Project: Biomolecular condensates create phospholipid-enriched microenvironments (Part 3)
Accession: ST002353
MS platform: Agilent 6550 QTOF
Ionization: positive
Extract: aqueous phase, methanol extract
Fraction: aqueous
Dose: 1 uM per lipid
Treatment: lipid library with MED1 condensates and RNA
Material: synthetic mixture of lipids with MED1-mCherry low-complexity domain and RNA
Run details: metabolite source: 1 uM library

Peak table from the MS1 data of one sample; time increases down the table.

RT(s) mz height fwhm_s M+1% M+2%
1413 236.005 1.6e4 4 - -
1419 291.194 2.7e4 117 - -
1420 149.058 1.6e4 122 - -
1423 162.097 1.6e4 35 - -
1425 269.138 1.8e4 368 - -
1429 253.142 2.7e4 149 - -
1430 165.089 2.7e4 90 - -
1433 169.084 3.5e4 105 - -
1433 165.053 2.3e4 131 - -
1433 204.111 1.6e4 24 - -
1433 236.004 1.5e4 16 - -
1433 155.068 1.5e4 13 - -
1436 328.209 1.3e4 14 - -
1437 265.178 2.8e4 93 - -
1437 263.235 1.8e4 367 - -
1437 249.183 1.5e4 9 - -
1439 138.090 1.4e4 16 - -
1440 238.223 1.7e4 122 - -
1442 238.142 3.4e4 68 - -
1445 209.186 4.0e4 7 - -
1445 236.168 2.0e4 7 - -
1445 239.159 2.0e4 8 - -
1445 236.002 1.2e4 8 - -
1447 177.084 1.7e4 8 - -
1448 279.188 1.9e4 7 - -
1450 209.116 3.7e4 349 - -
1450 149.019 2.7e4 8 - -
1456 239.162 2.2e4 8 - -
1458 263.233 2.0e4 21 - -
1458 132.064 1.7e4 59 - -
1458 138.089 1.5e4 82 - -
1458 327.206 1.4e4 12 - -
1458 328.209 1.4e4 8 - -
1461 249.106 3.3e4 132 - -
1468 149.058 1.7e4 58 - -
1480 239.158 2.3e4 16 - -
1481 236.094 1.1e4 40 - -
1482 169.084 3.8e4 58 - -
1482 149.022 3.3e4 58 - -
1483 187.095 1.1e4 22 - -
1484 367.171 1.1e4 54 - -
1485 255.121 1.9e4 61 - -
1487 327.208 1.6e4 32 - -
1488 238.114 2.9e4 79 - -
1489 115.037 2.1e4 127 - -
1492 165.089 2.6e4 58 - -
1495 342.225 1.2e4 22 - -
1496 269.137 2.1e4 58 - -
1497 253.142 3.2e4 58 - -
1497 282.277 1.1e4 20 - -
1501 249.219 1.7e4 49 - -
1501 163.037 1.5e4 52 - -
1501 227.199 1.2e4 27 - -
1501 195.099 1.1e4 14 - -
1501 245.186 9.0e3 7 - -
1501 289.248 8.7e3 7 - -
1502 279.190 2.5e4 49 - -
1502 269.172 1.2e4 26 - -
1502 176.137 9.5e3 12 - -
1502 261.239 8.5e3 7 - -
1504 181.120 7.2e3 31 - -
1505 219.170 1.2e4 27 - -
1505 254.143 6.8e3 8 - -
1505 253.173 6.1e3 7 - -
1506 427.279 1.3e4 78 - -
1508 238.139 4.0e4 8 - -
1508 149.019 3.6e4 5 - -
1508 279.187 2.3e4 8 - -
1508 137.057 1.3e4 60 - -
1508 285.169 1.2e4 47 - -
1508 269.243 1.1e4 8 - -
1508 287.233 8.6e3 38 - -
1508 223.123 8.2e3 45 - -
1508 328.108 6.5e3 8 - -
1509 181.047 1.0e4 30 - -
1509 310.122 9.4e3 16 - -
1509 261.238 8.3e3 7 - -
1509 289.244 8.0e3 8 - -
1511 344.113 3.2e4 52 - -
1511 119.086 6.8e3 10 - -
1511 278.263 5.6e3 30 - -
1512 239.160 2.5e4 40 - -
1512 327.208 1.7e4 21 - -
1512 213.146 1.3e4 42 - -
1512 275.164 7.4e3 28 - -
1512 317.170 6.8e3 28 - -
1513 291.263 1.4e4 50 - -
1513 287.235 9.3e3 9 - -
1513 64.014 7.0e3 25 - -
1513 249.145 6.4e3 30 - -
1513 217.120 6.0e3 18 - -
1513 313.246 4.8e3 18 - -
1513 322.293 4.6e3 19 - -
1514 162.098 2.3e4 79 - -
1514 340.213 8.2e3 40 - -
1514 155.030 7.4e3 28 - -
1514 193.120 6.7e3 34 - -
1514 170.089 6.5e3 13 - -
1514 270.172 5.5e3 26 - -
1515 333.167 4.2e4 9 21 -
1515 249.184 2.0e4 9 - -
1515 209.153 1.9e4 9 22 -
1515 177.088 1.6e4 9 - -
1515 239.126 1.2e4 10 - -
1515 289.247 8.8e3 24 - -
1515 247.226 8.2e3 19 - -
1515 132.065 7.6e3 9 - -
1515 143.106 5.9e3 7 - -
1515 355.223 5.8e3 28 - -
1515 104.992 5.8e3 21 - -
1515 386.257 5.5e3 15 - -
1515 280.196 4.9e3 6 - -
1516 347.181 4.1e4 38 23 -
1516 209.078 1.5e4 47 - -
1516 331.186 1.4e4 36 - -
1516 219.171 1.3e4 16 - -
1516 259.197 1.3e4 41 - -
1516 291.228 8.2e3 7 - -
1516 258.174 7.0e3 18 - -
1516 297.224 6.3e3 24 - -
1516 316.161 6.2e3 14 - -
1516 342.196 5.7e3 11 - -
1516 264.243 5.5e3 23 - -
1516 239.231 5.0e3 15 - -
1516 105.032 4.5e3 14 - -
1516 199.133 4.2e3 22 - -
1516 207.137 3.9e3 20 - -
1516 197.116 3.8e3 18 - -
1517 163.074 1.1e4 9 - -
1517 301.140 8.0e3 25 - -
1517 227.126 6.5e3 9 - -
1517 109.101 6.4e3 9 - -
1517 267.230 5.6e3 21 - -
1517 229.088 5.6e3 7 - -
1517 241.179 4.8e3 9 - -
1517 297.277 4.4e3 25 - -
1517 242.217 3.3e3 23 - -
1518 313.194 1.2e4 63 29 -
1518 300.164 1.2e4 33 - -
1518 255.156 1.1e4 42 - -
1518 255.192 5.2e3 24 - -
1518 205.116 4.1e3 10 - -
1518 228.201 3.5e3 21 - -
1518 229.152 3.3e3 9 - -
1519 265.212 7.4e3 25 - -
1519 179.105 6.5e3 24 - -
1519 354.242 6.2e3 35 - -
1519 251.127 5.8e3 26 - -
1519 301.173 4.9e3 29 - -
1519 207.100 3.7e3 22 - -
1519 313.274 3.6e3 11 - -
1520 305.264 4.0e3 8 - -
1520 215.159 3.5e3 10 - -
1520 286.274 2.4e3 9 - -
1521 219.102 6.4e3 18 - -
1521 629.152 6.4e3 21 - -
1521 428.283 4.2e3 23 - -
1521 169.120 4.0e3 21 - -
1521 258.242 3.1e3 12 - -
1521 289.141 2.9e3 4 - -
1521 115.074 2.8e3 8 - -
1521 129.054 2.8e3 7 - -
1521 304.200 2.4e3 11 - -
1521 286.172 2.4e3 6 - -
1522 367.221 2.6e4 353 - -
1522 351.077 1.5e4 31 - -
1522 715.489 5.5e3 28 57 -
1522 400.253 5.1e3 31 - -
1522 109.064 4.9e3 26 - -
1522 413.265 4.1e3 25 - -
1522 341.275 3.1e3 9 - -
1522 258.203 2.8e3 6 - -
1522 183.064 2.3e3 11 - -
1523 354.282 3.4e3 11 - -
1524 337.061 1.4e4 23 - -
1524 327.224 1.0e4 14 - -
1524 288.238 3.1e3 11 - -
1524 354.308 2.3e3 10 - -
1525 379.181 3.4e4 24 20 -
1525 359.043 4.3e3 15 - -
1525 381.166 3.1e3 6 - -
1525 301.250 2.7e3 19 - -
1525 270.248 2.7e3 9 - -
1525 338.340 2.4e3 12 - -
1526 342.197 4.1e3 9 - -
1526 157.086 3.8e3 19 - -
1526 397.232 2.2e3 6 - -
1526 342.014 2.1e3 9 - -
1527 275.248 5.4e3 11 - -
1527 256.158 3.2e3 16 - -
1527 187.133 3.1e3 12 - -
1527 651.134 2.6e3 10 - -
1527 216.131 2.2e3 11 - -
1528 368.226 6.4e3 30 - -
1528 643.168 4.7e3 18 - -
1528 747.479 3.9e3 21 - -
1528 347.298 3.2e3 13 - -
1528 157.123 2.9e3 9 - -
1528 290.194 2.6e3 13 - -
1528 133.100 2.2e3 5 - -
1529 117.112 1.2e4 19 - -
1529 357.239 3.8e3 21 - -
1529 180.108 2.7e3 18 - -
1529 266.139 2.2e3 12 - -
1530 681.123 4.1e3 13 - -
1530 85.064 3.9e3 21 - -
1530 667.108 3.9e3 13 - -
1530 371.315 3.6e3 24 - -
1530 206.158 2.8e3 6 - -
1530 246.178 2.7e3 11 - -
1530 389.033 2.5e3 5 - -
1530 142.094 2.4e3 8 - -
1531 368.257 4.1e3 15 - -
1531 412.287 2.6e3 13 - -
1532 375.017 3.1e3 12 - -
1532 101.022 2.7e3 14 - -
1532 288.182 2.2e3 10 - -
1532 487.301 2.2e3 13 - -
1533 327.260 4.8e3 17 - -
1533 271.224 3.3e3 19 - -
1534 410.997 3.7e3 19 - -
1534 451.315 3.4e3 21 - -
1534 115.078 3.2e3 8 - -
1534 319.158 2.7e3 7 - -
1535 353.035 1.5e4 19 - -
1535 367.050 1.1e4 19 - -
1535 285.211 9.2e3 13 - -
1535 309.285 5.9e3 16 - -
1535 363.320 5.6e3 26 - -
1535 297.221 5.3e3 7 - -
1535 192.108 3.8e3 18 - -
1535 42.032 3.0e3 19 - -
1536 385.260 2.3e4 325 - -
1536 461.357 2.0e4 82 - -
1536 381.238 1.9e4 29 - -
1536 229.178 5.2e3 23 - -
1536 425.299 4.4e3 22 - -
1536 357.202 3.9e3 23 - -
1536 248.139 3.3e3 5 - -
1536 151.075 2.7e3 18 - -
1536 286.175 2.6e3 16 - -
1536 188.095 2.6e3 13 - -
1536 337.309 2.5e3 7 - -
1536 91.053 2.2e3 8 - -
1537 367.256 1.4e4 64 - -
1537 187.071 1.3e4 29 - -
1537 697.097 5.2e3 11 - -
1537 313.246 4.7e3 7 - -
1537 462.115 4.6e3 17 - -
1537 187.130 3.7e3 6 - -
1537 241.175 3.5e3 6 - -
1538 337.212 1.5e4 29 - -
1538 155.105 9.1e3 37 - -
1538 397.267 4.7e3 26 - -
1538 683.082 4.5e3 10 - -
1538 385.130 4.3e3 20 - -
1538 341.278 3.7e3 14 - -
1538 231.097 2.9e3 13 - -
1539 143.115 1.1e4 20 - -
1539 129.101 1.1e4 18 - -
1539 149.128 9.7e3 14 - -
1539 349.305 7.6e3 23 - -
1539 411.285 7.4e3 32 - -
1539 390.991 5.2e3 10 - -
1539 401.208 5.1e3 15 - -
1539 382.242 5.1e3 24 - -
1539 88.074 4.7e3 14 - -
1539 355.292 4.2e3 23 - -
1539 347.295 4.1e3 10 - -
1540 184.143 4.1e4 7 - -
1540 198.158 3.0e4 12 - -
1540 369.009 2.8e4 6 - -
1540 263.104 2.1e4 12 16 -
1540 206.140 1.9e4 6 - -
1540 383.025 1.8e4 5 - -
1540 38.961 1.8e4 6 - -
1540 136.939 1.4e4 4 - -
1540 139.121 1.4e4 4 - -
1540 317.123 8.1e3 14 - -
1540 406.965 7.9e3 5 - -
1540 242.283 7.0e3 7 - -
1540 462.361 6.3e3 31 - -
1540 130.097 6.2e3 11 - -
1540 699.056 6.2e3 6 - -
1540 212.173 5.6e3 12 - -
1540 252.159 4.5e3 8 - -
1541 116.142 3.2e4 4 - -
1541 178.122 3.0e4 4 - -
1541 192.137 2.7e4 6 - -
1541 124.111 2.7e4 4 - -
1541 176.138 2.6e4 18 - -
1541 110.095 1.8e4 4 - -
1541 128.117 1.7e4 5 - -
1541 125.106 1.6e4 5 - -
1541 138.126 1.4e4 4 - -
1541 113.105 1.3e4 4 - -
1541 122.096 1.3e4 25 - -
1541 142.132 1.2e4 5 - -
1541 136.111 1.1e4 3 - -
1541 109.073 1.0e4 4 - -
1541 85.074 9.4e3 5 - -
1541 97.074 9.3e3 5 - -
1541 225.052 8.3e3 12 - -
1541 383.964 7.5e3 7 - -
1541 339.310 7.4e3 5 - -
1541 168.143 7.1e3 6 - -
1541 289.192 6.9e3 6 - -
1541 261.158 6.6e3 11 - -
1541 196.142 5.9e3 13 - -
1541 162.126 5.9e3 5 - -
1541 713.071 5.6e3 5 - -
1541 128.080 3.9e3 7 - -
1542 74.095 3.7e4 4 - -
1542 324.218 3.1e4 10 - -
1542 366.263 1.9e4 4 - -
1542 350.268 1.8e4 4 - -
1542 298.236 1.6e4 5 - -
1542 398.289 1.5e4 5 - -
1542 368.244 1.3e4 5 - -
1542 354.233 1.3e4 13 - -
1542 661.100 1.3e4 10 - -
1542 675.115 1.1e4 10 - -
1542 121.050 1.0e4 49 - -
1542 296.294 9.2e3 4 - -
1542 260.185 8.1e3 9 - -
1542 60.078 7.8e3 6 - -
1542 355.263 6.2e3 5 - -
1542 395.255 5.2e3 9 - -
1542 193.157 4.6e3 26 - -
1543 100.086 1.7e4 6 - -
1543 372.254 1.0e4 42 - -
1543 659.141 9.0e3 20 - -
1543 300.217 5.2e3 4 - -
1544 645.126 1.4e4 17 - -
1544 358.255 1.2e4 13 - -
1544 274.203 8.6e3 9 - -
1544 101.060 6.2e3 5 - -
1545 347.183 2.9e4 11 - -
1545 273.220 1.6e4 16 - -
1545 109.101 1.4e4 14 - -
1545 242.176 1.3e4 14 - -
1545 268.228 1.1e4 14 - -
1545 179.143 1.1e4 16 - -
1545 250.189 8.7e3 11 - -
1545 337.239 7.8e3 5 - -
1545 292.275 7.7e3 7 - -
1545 167.071 7.5e3 7 - -
1545 123.116 7.3e3 5 - -
1545 103.039 7.1e3 10 - -
1545 153.129 7.0e3 7 - -
1545 267.267 6.0e3 5 - -
1545 143.080 6.0e3 16 - -
1546 255.233 2.2e4 14 - -
1546 127.076 1.7e4 15 - -
1546 245.190 1.3e4 10 - -
1546 97.066 8.2e3 11 - -
1546 256.264 7.3e3 8 - -
1546 150.027 7.1e3 5 - -
1546 99.081 6.6e3 8 - -
1546 115.078 6.1e3 4 - -
1547 195.102 3.1e4 15 - -
1547 299.163 3.1e4 13 - -
1547 291.266 2.5e4 14 - -
1547 171.139 2.0e4 11 - -
1547 279.269 1.6e4 11 - -
1547 229.087 1.3e4 15 - -
1547 275.236 1.3e4 12 - -
1547 240.167 1.2e4 14 - -
1547 275.256 1.1e4 14 - -
1547 281.249 1.0e4 14 - -
1547 297.219 9.3e3 6 - -
1547 166.094 8.8e3 18 - -
1547 335.150 8.3e3 10 - -
1547 105.034 7.4e3 7 - -
1547 314.197 7.1e3 9 - -
1548 239.228 9.2e3 9 - -
1549 279.192 4.5e4 13 19 -
1549 323.186 2.5e4 13 - -
1549 291.229 1.4e4 9 - -
1549 243.169 9.2e3 15 - -
1550 267.124 4.0e4 13 - -
1550 249.222 3.7e4 14 - -
1550 295.105 3.1e4 14 - -
1550 213.149 2.5e4 14 - -
1550 191.107 2.0e4 14 - -
1550 171.102 1.7e4 13 - -
1550 179.071 1.6e4 14 - -
1550 314.097 1.6e4 91 - -
1550 193.123 1.5e4 16 - -
1550 179.107 1.3e4 12 - -
1550 132.066 1.3e4 13 - -
1550 254.147 1.2e4 14 - -
1550 331.188 1.1e4 11 - -
1550 211.205 1.0e4 14 - -
1550 327.079 8.7e3 13 - -
1551 267.159 4.3e4 13 - -
1551 215.129 3.8e4 13 - -
1551 204.114 3.6e4 14 - -
1551 155.071 3.3e4 14 - -
1551 224.129 3.2e4 13 - -
